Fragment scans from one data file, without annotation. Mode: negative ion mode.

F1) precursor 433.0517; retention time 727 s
59.0087 50% / 72.9904 24% / 119.0272 21% / 196.0140 24% / 196.0572 24%
214.0418 100% / 327.0038 24% / 396.8507 21%

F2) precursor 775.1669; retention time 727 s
256.0563 7% / 433.0386 60% / 433.0561 100% / 538.1563 7%

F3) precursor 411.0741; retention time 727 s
41.0058 17% / 59.0131 60% / 114.0176 80% / 115.0025 20% / 130.0503 60%
174.0257 20% / 174.0367 100%

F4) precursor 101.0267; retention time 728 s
41.0040 100% / 55.0167 100% / 60.9921 100%

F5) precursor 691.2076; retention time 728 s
179.0512 1% / 205.0493 1% / 367.1022 1% / 529.1617 1% / 631.1810 2%
691.2076 100%

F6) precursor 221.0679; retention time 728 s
43.0172 8% / 44.9939 3% / 55.0177 30% / 57.0371 5% / 58.0107 3%
59.0109 100% / 71.0130 15% / 73.0264 5% / 83.0121 7% / 85.0273 13%
87.0077 3% / 89.0361 3% / 99.0044 3% / 101.0207 8%

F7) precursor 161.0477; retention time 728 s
41.0014 31% / 43.0163 35% / 55.0177 100% / 58.0033 6% / 59.0110 40%
60.9932 12% / 69.0302 18% / 71.0119 25% / 73.0240 25% / 95.0084 6%

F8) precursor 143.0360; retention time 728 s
41.0031 15% / 59.0109 100% / 143.0359 5%

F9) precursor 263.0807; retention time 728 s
59.0109 100% / 69.0383 7% / 71.0119 21% / 83.0467 6% / 87.0077 14%
99.0016 7% / 99.0044 35% / 101.0249 14% / 201.0252 7% / 201.0351 14%
222.9739 7%

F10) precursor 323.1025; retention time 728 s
59.0111 100% / 71.0120 28% / 89.0204 14% / 99.0060 6% / 101.0293 6%
113.0223 11% / 119.0321 8%

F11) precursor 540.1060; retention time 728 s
78.9542 29% / 140.0060 33% / 174.9664 33% / 196.0132 33% / 197.9113 100%
204.0091 29% / 221.0663 29% / 236.0260 100% / 236.0734 33% / 243.9896 100%
256.9716 100% / 298.0334 29% / 318.0202 67% / 420.0724 29% / 480.0465 33%

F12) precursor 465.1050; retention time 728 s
59.0131 24% / 78.9557 100% / 94.9878 21% / 113.0220 24% / 122.9796 100%
197.0368 21% / 214.0480 24% / 243.0448 100%

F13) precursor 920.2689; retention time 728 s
236.0226 5% / 338.0558 7% / 356.0709 5% / 380.0667 11% / 398.0647 7%
398.0786 23% / 416.0896 11% / 458.0960 100% / 518.0410 5% / 578.1368 23%

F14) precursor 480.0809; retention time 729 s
78.9610 49% / 128.0155 43% / 135.9807 100% / 137.9889 100% / 151.0037 43%
221.0655 49% / 236.0230 49% / 236.0338 100% / 255.9934 49% / 283.2733 43%
328.9861 49% / 372.9428 43%

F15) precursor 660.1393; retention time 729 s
130.8551 6% / 161.0532 6% / 214.0506 100% / 256.9912 3% / 258.0494 10%
318.0397 16%

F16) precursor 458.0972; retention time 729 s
69.0511 5% / 78.9570 17% / 124.0742 5% / 140.0115 11% / 161.9888 40%
174.0386 5% / 214.0254 6% / 214.0459 40% / 234.0181 11% / 236.0291 100%

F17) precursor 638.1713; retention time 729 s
214.0439 100% / 236.0291 45% / 296.0470 55% / 350.0550 4% / 380.0777 4%
458.1050 44%

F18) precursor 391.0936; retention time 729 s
59.0107 100% / 140.0010 24% / 140.0160 75% / 154.0593 100% / 170.9992 21%
214.0471 75% / 264.9424 24%

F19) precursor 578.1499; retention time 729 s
101.0220 4% / 143.0375 7% / 161.0385 7% / 214.0418 26% / 236.0270 100%
296.0422 7% / 350.0655 4% / 380.0695 4% / 458.0990 41%

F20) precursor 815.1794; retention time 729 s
131.0523 5% / 214.0487 11% / 308.0519 5% / 412.0210 6% / 412.0295 6%
470.9257 6% / 473.0716 100% / 636.0839 5%

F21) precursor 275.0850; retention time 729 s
57.0349 33% / 73.0311 33% / 98.0212 33% / 102.0497 33% / 102.0540 100%
115.0837 100% / 128.0373 67% / 146.0398 33% / 167.0381 33% / 201.0827 33%

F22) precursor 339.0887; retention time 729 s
59.0129 100% / 75.0068 6% / 89.0212 22% / 96.9584 14% / 119.0298 7%
161.0396 6% / 247.9216 6% / 283.2599 6%

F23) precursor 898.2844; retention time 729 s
214.0459 100% / 556.1622 32%

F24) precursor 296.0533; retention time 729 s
78.9557 62% / 140.0065 100% / 152.9942 16% / 214.0459 25%

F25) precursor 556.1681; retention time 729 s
214.0461 100%

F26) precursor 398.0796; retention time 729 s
59.0120 14% / 61.9877 100% / 85.0260 12% / 115.0357 12% / 161.9818 12%
214.0481 29% / 236.0357 29%

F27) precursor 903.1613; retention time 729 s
214.0453 5% / 451.0798 14% / 688.1212 100% / 903.1745 27%

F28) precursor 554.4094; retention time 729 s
140.0078 3% / 214.0453 100%

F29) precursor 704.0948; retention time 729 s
214.0438 91% / 407.0582 5% / 421.9337 5% / 451.0811 100% / 704.0884 6%

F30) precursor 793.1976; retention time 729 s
214.0459 12% / 451.0813 100%

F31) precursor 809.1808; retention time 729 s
167.7951 6% / 214.0479 27% / 407.0526 6% / 465.9971 7% / 467.0456 100%
541.1050 6% / 629.0958 6% / 748.1003 6%

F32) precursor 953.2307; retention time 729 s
386.3432 5% / 451.0882 100% / 671.1394 6% / 875.2539 5% / 953.2202 12%

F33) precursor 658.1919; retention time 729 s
214.0473 100% / 383.1102 4% / 405.0580 19% / 658.1865 10%

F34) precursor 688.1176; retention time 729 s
214.0459 100% / 451.0782 77% / 688.1160 7%

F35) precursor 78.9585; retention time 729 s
62.9636 87% / 78.9558 100%

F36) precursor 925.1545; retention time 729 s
214.0479 22% / 407.0695 2% / 451.0573 8% / 451.0871 78% / 471.3123 2%
530.1205 2% / 625.1712 3% / 688.1197 11% / 925.1548 100%

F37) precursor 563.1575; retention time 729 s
71.0119 10% / 179.0495 12% / 179.0570 12% / 214.0481 100% / 221.0527 12%
243.0471 12% / 353.9984 10% / 503.1726 10%

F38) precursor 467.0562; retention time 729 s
140.0097 12% / 152.9958 6% / 214.0457 100%

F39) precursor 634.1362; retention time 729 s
140.0085 6% / 155.1628 6% / 214.0443 100% / 230.0627 5% / 291.9796 5%
393.0484 5% / 570.1504 5% / 580.1165 12%

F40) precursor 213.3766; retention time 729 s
78.9568 100% / 140.0078 19%

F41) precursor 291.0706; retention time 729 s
59.0088 49% / 71.0119 100% / 73.0264 49% / 87.0051 49% / 111.0411 43%
215.9366 43%

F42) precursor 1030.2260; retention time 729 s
214.0483 3% / 451.0934 3% / 688.1237 100%

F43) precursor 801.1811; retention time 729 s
299.0202 8% / 451.0587 8% / 459.0617 100% / 517.9688 7% / 564.1362 8%
586.1199 40% / 765.2017 7%

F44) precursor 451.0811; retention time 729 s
140.0082 11% / 152.9925 5% / 214.0439 100%

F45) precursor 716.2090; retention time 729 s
214.0440 100%

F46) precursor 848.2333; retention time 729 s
214.0461 100% / 848.2396 55%

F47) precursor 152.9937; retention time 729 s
41.9963 100% / 65.0003 88% / 92.0221 100% / 123.0059 100%

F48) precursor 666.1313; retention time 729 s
214.0412 39% / 451.0709 100%

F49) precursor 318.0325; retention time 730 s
78.9505 14% / 78.9568 100% / 122.0040 14% / 140.0044 14% / 161.9847 14%
185.0857 12% / 212.9587 12% / 255.9966 42% / 256.0078 42%

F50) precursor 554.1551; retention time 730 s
140.0115 4% / 214.0459 100%

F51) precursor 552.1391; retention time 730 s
78.9569 3% / 152.9907 15% / 210.0091 31% / 214.0438 100%

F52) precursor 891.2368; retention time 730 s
179.0551 9% / 214.0461 100% / 368.0412 9% / 486.0433 9% / 489.0545 22%
520.0230 9% / 770.9910 9% / 830.0525 9% / 846.2304 32% / 891.2432 32%

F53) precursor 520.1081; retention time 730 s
78.9545 7% / 79.9625 6% / 120.9715 14% / 169.0115 6% / 177.9922 100%
249.0883 6%

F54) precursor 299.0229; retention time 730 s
45.9922 3% / 61.9866 33% / 78.9533 3% / 78.9570 22% / 140.0099 100%
149.0050 3% / 152.9909 14% / 170.9944 3% / 206.0169 3% / 214.0481 37%
223.0158 3% / 223.0179 11% / 266.9480 3%

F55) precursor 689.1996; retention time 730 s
139.0357 43% / 179.0366 49% / 298.9927 43% / 343.1158 43% / 401.1196 43%
407.0478 49% / 449.0403 49% / 502.9124 43% / 509.1139 100% / 564.0994 43%
569.0988 100% / 645.2781 43%

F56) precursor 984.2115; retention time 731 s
602.0750 11% / 640.0525 11% / 640.0632 11% / 642.0916 100% / 957.1083 10%

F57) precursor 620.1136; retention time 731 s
116.9273 12% / 140.0065 14% / 146.0415 28% / 214.0356 14% / 361.0547 12%
367.0430 14% / 383.0869 28% / 403.7870 28% / 405.0595 100% / 438.0243 12%
506.0721 12% / 577.0408 12%

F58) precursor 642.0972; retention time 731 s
140.0049 16% / 206.0611 14% / 214.0439 80% / 366.0975 14% / 405.0623 100%
428.0482 14% / 582.1479 14% / 642.1018 32%

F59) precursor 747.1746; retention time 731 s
214.0439 7% / 405.0623 100%

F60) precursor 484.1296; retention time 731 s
78.9570 4% / 128.0293 4% / 144.0308 8% / 146.0398 100% / 214.0355 4%
214.0437 26% / 303.0619 4% / 315.0459 3% / 426.9976 3%
